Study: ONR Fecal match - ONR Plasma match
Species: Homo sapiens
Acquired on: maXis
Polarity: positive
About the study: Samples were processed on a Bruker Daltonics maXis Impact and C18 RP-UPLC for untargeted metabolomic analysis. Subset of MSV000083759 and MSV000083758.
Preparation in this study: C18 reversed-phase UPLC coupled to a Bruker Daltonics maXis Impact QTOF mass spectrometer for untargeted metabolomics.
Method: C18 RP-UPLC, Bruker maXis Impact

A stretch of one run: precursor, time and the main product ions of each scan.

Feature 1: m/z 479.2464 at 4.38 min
(87.0426 43)
(89.0580 62)
(124.0821 42)
(133.0852 89)
(177.1104 48)
(479.2477 1000)

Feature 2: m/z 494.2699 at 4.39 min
(133.0874 23)
(144.0797 11)
(190.1218 9)
(332.2270 20)
(491.1643 61)
(491.2675 24)
(491.7614 11)
(492.1636 9)
(492.2944 47)
(494.2697 1000)

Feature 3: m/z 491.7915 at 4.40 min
(133.0862 52)
(177.1097 56)
(453.1867 94)
(455.1772 45)
(489.1621 1000)
(490.1642 247)

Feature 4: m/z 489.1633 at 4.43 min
(103.0408 20)
(131.0713 17)
(160.0769 17)
(367.0342 26)
(385.0439 21)
(453.1885 69)
(454.1915 22)
(455.1801 31)
(486.2470 19)
(489.1622 1000)

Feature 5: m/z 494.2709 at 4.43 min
(89.0598 174)
(133.0843 94)
(332.2236 196)
(355.0381 72)
(453.1865 71)
(455.1908 82)
(491.1584 1000)
(492.1603 356)
(492.2980 111)
(494.2666 236)

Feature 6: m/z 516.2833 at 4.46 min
(333.0662 43)
(513.2723 34)
(513.7709 24)
(516.2820 1000)

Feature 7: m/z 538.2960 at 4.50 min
(103.0373 41)
(133.0848 58)
(200.9530 44)
(250.1748 38)
(535.2784 40)
(536.2462 40)
(538.2930 1000)

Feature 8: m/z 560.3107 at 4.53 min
(133.0847 19)
(177.1130 14)
(217.0256 14)
(387.2098 25)
(557.3011 28)
(560.3094 1000)

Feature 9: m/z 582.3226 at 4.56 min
(89.0588 12)
(133.0862 16)
(144.0787 10)
(177.1135 13)
(558.0192 9)
(579.3110 25)
(579.8224 15)
(582.3219 1000)

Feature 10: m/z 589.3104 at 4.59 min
(89.0596 40)
(133.0861 44)
(560.3123 24)
(560.8085 34)
(567.2963 26)
(589.3106 1000)

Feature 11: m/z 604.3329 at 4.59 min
(133.0844 26)
(144.0763 22)
(166.0912 28)
(177.1131 11)
(210.1194 10)
(299.1389 13)
(601.3170 27)
(604.3354 1000)

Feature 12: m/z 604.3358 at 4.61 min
(89.0600 105)
(164.9220 53)
(299.1376 70)
(600.7817 38)
(604.3363 1000)

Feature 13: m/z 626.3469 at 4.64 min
(414.9828 48)
(478.9906 54)
(540.0079 43)
(541.0154 94)
(559.0265 43)
(622.0259 66)
(623.0322 1000)
(624.0325 261)
(626.3464 554)

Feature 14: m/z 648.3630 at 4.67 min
(177.1107 42)
(286.1257 30)
(644.8271 32)
(648.3589 1000)

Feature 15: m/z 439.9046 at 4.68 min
(190.1576 47)
(274.2168 926)
(275.2242 183)
(292.2277 164)
(420.2682 93)
(438.2852 1000)

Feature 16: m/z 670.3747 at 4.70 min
(194.9317 32)
(622.0264 89)
(623.0274 45)
(668.3524 32)
(670.3737 1000)

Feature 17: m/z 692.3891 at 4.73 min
(689.8718 45)
(692.3846 1000)

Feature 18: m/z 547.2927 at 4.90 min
(89.0589 58)
(133.0856 67)
(177.1105 47)
(325.1727 49)
(509.2140 80)
(510.2144 44)
(511.2040 42)
(545.1896 1000)
(547.2975 53)

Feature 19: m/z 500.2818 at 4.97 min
(140.0705 76)
(380.3312 708)
(381.3361 214)
(497.2676 53)
(498.3065 50)
(500.2798 1000)

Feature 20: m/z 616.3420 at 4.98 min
(133.0851 697)
(269.9371 300)
(331.9600 255)
(393.9814 514)
(415.9695 366)
(475.9953 514)
(477.9914 321)
(540.0062 1000)
(558.0228 427)
(614.3466 264)

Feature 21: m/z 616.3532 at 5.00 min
(177.1098 242)
(221.1348 239)
(289.9449 384)
(299.1382 257)
(455.9863 316)
(476.0002 260)
(477.9890 861)
(540.0107 1000)
(558.0211 316)
(614.3514 295)

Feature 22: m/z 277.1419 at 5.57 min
(84.9577 53)
(173.0553 82)
(196.8621 78)
(201.0463 1000)
(202.0492 152)
(219.0557 321)
(277.1409 130)

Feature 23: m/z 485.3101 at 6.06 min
(109.1013 52)
(483.2845 214)
(485.3093 1000)

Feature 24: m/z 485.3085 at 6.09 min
(355.1781 38)
(483.2899 133)
(485.3089 1000)

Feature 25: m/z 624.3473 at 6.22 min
(255.2113 270)
(256.2156 49)
(273.2210 52)
(449.2521 42)
(477.9899 41)
(540.0061 115)
(558.0157 43)
(622.0288 1000)

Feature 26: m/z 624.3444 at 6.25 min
(255.2113 149)
(477.9886 54)
(540.0054 130)
(558.0179 47)
(622.0297 1000)

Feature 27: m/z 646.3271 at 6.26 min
(199.0230 46)
(451.2813 167)
(469.2940 1000)
(470.2932 290)
(646.3312 158)

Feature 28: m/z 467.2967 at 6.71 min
(80.9473 54)
(464.2727 81)
(465.2816 382)
(467.2974 1000)

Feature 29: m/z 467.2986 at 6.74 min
(381.2426 28)
(464.2648 49)
(465.2815 153)
(467.2981 1000)

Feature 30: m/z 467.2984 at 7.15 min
(149.0246 50)
(465.2838 91)
(467.2979 1000)

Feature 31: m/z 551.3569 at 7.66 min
(550.6292 311)
(551.3558 1000)
(551.6246 83)

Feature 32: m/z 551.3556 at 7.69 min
(345.2390 63)
(465.2413 45)
(548.3382 48)
(549.3737 53)
(551.3543 1000)

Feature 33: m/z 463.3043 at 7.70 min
(127.0373 59)
(157.1013 52)
(165.0914 370)
(343.2245 135)
(344.2272 54)
(345.2396 165)
(346.2418 53)
(463.3016 1000)

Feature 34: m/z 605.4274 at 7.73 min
(340.8777 42)
(345.2440 64)
(605.4236 1000)

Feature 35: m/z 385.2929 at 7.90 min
(80.9474 38)
(109.1028 35)
(297.2778 54)
(324.3216 107)
(325.3248 37)
(337.2014 42)
(339.2214 78)
(385.2929 1000)

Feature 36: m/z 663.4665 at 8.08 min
(343.2246 125)
(345.2405 96)
(660.4505 45)
(661.3925 55)
(663.4667 1000)

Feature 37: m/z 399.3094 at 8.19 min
(311.2950 125)
(343.2199 123)
(397.2212 30)
(399.3090 1000)

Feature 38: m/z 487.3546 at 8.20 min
(263.0476 146)
(263.2362 52)
(277.2226 58)
(319.1097 426)
(320.1100 62)
(343.2213 159)
(375.1716 675)
(376.1768 171)
(431.2346 77)
(487.3597 1000)

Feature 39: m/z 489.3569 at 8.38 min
(263.0464 601)
(319.1115 789)
(320.1168 158)
(343.2215 149)
(375.1737 947)
(376.1779 199)
(431.2301 133)
(451.3026 181)
(487.3416 189)
(489.3565 1000)

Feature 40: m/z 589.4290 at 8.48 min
(519.2512 54)
(532.2922 38)
(587.5513 579)
(589.4289 1000)

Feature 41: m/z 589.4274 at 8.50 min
(200.9523 115)
(519.2600 60)
(520.2576 105)
(554.8690 53)
(587.5461 775)
(589.4275 1000)

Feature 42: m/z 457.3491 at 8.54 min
(157.0836 30)
(343.2197 199)
(345.2362 40)
(457.3495 1000)

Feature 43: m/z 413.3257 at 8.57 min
(343.2174 44)
(344.2281 57)
(345.2404 175)
(355.2193 54)
(413.3215 1000)

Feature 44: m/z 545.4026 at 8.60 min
(345.2387 32)
(511.3327 65)
(543.4065 47)
(545.4027 1000)

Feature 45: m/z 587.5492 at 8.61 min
(587.3659 45)
(587.5461 1000)

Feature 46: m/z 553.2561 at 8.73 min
(298.3500 55)
(419.1847 52)
(550.6288 1000)
(551.6339 554)
(553.2559 548)

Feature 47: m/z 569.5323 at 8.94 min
(123.0416 40)
(283.2837 54)
(310.3123 43)
(311.3148 39)
(317.2533 84)
(535.3365 62)
(551.5206 130)
(552.5254 44)
(567.3492 43)
(569.5326 1000)

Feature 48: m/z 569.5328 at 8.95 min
(113.0776 64)
(131.0871 47)
(140.0697 55)
(282.2833 50)
(283.2833 67)
(317.2526 86)
(318.2561 52)
(535.3340 95)
(551.5181 102)
(569.5320 1000)

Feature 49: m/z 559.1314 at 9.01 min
(557.3883 45)
(559.1310 1000)

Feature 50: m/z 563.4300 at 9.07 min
(247.1646 137)
(281.2991 172)
(282.2792 483)
(299.3032 120)
(309.3282 68)
(310.3112 491)
(327.3384 105)
(339.2515 1000)
(340.2539 224)
(563.4260 338)

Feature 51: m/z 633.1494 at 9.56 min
(123.0441 21)
(267.1185 23)
(285.0098 29)
(295.1525 19)
(311.2897 19)
(356.0751 55)
(357.0679 86)
(373.0980 22)
(631.4860 23)
(633.1509 1000)

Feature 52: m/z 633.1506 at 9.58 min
(223.0628 21)
(285.0087 26)
(299.0571 25)
(332.1098 26)
(355.0708 30)
(356.0681 51)
(357.0674 42)
(358.0612 25)
(631.4254 25)
(633.1490 1000)

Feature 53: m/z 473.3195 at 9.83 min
(184.8891 232)
(249.0692 192)
(284.8107 76)
(305.1321 713)
(306.1317 157)
(361.1925 1000)
(362.1966 337)
(417.2538 155)
(471.3324 96)
(471.3617 137)

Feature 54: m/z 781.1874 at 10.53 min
(80.9471 42)
(184.8901 37)
(223.0657 32)
(281.0477 40)
(284.8178 45)
(355.0714 47)
(356.0687 54)
(357.0676 49)
(359.0352 35)
(781.1873 1000)

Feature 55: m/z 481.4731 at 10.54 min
(198.1869 103)
(225.2345 137)
(226.2175 746)
(227.2198 116)
(243.2451 139)
(281.2967 138)
(282.2815 1000)
(283.2805 158)
(299.3024 122)
(310.3130 153)

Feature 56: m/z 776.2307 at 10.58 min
(223.0646 330)
(299.0651 700)
(341.0201 407)
(355.0713 1000)
(356.0692 318)
(357.0665 282)
(359.0292 313)
(371.1039 461)
(372.1059 270)
(429.0913 281)

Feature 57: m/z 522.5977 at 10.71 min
(190.9017 173)
(335.1454 45)
(522.6006 1000)

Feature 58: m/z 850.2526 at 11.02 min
(223.0647 243)
(285.0115 244)
(299.0615 419)
(355.0712 1000)
(356.0714 337)
(359.0289 266)
(371.1032 283)
(372.1021 148)
(429.0872 275)
(445.1227 178)

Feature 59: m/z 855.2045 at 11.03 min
(299.0611 85)
(301.0593 103)
(355.0723 252)
(356.0717 216)
(357.0697 234)
(359.0330 119)
(361.0236 67)
(371.1009 67)
(372.1059 88)
(855.2050 1000)

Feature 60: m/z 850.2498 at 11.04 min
(223.0641 181)
(281.0526 154)
(299.0605 375)
(341.0216 158)
(355.0705 1000)
(356.0695 388)
(357.0659 246)
(359.0326 197)
(371.1016 279)
(429.0921 191)

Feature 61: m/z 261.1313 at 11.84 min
(259.1229 25)
(261.1310 1000)

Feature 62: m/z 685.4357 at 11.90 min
(685.4357 1000)

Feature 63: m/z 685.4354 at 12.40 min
(90.9753 55)
(123.0418 102)
(181.0829 50)
(216.9213 58)
(217.0478 50)
(255.1183 53)
(382.9762 50)
(683.4469 53)
(683.6310 65)
(685.4368 1000)

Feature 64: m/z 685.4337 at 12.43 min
(107.9656 47)
(123.0419 121)
(158.9659 62)
(226.9539 61)
(237.1111 53)
(251.1240 44)
(253.1063 42)
(295.1498 54)
(683.4091 58)
(685.4309 1000)

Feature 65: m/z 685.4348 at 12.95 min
(158.9604 61)
(181.0835 66)
(226.9558 99)
(247.0538 57)
(251.1257 62)
(253.1030 63)
(341.1550 57)
(683.3541 68)
(683.4349 115)
(685.4380 1000)

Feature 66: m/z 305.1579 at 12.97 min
(91.0538 96)
(132.9874 56)
(167.9922 79)
(212.2379 65)
(249.1095 59)
(303.1402 220)
(303.1697 100)
(305.1562 1000)

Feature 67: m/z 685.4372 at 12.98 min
(90.9766 79)
(123.0425 84)
(158.9626 76)
(209.0804 79)
(216.9228 108)
(226.9514 131)
(381.1788 70)
(683.4407 129)
(685.4358 1000)

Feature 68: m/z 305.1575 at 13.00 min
(91.0556 46)
(167.9919 58)
(303.1415 148)
(305.1582 1000)
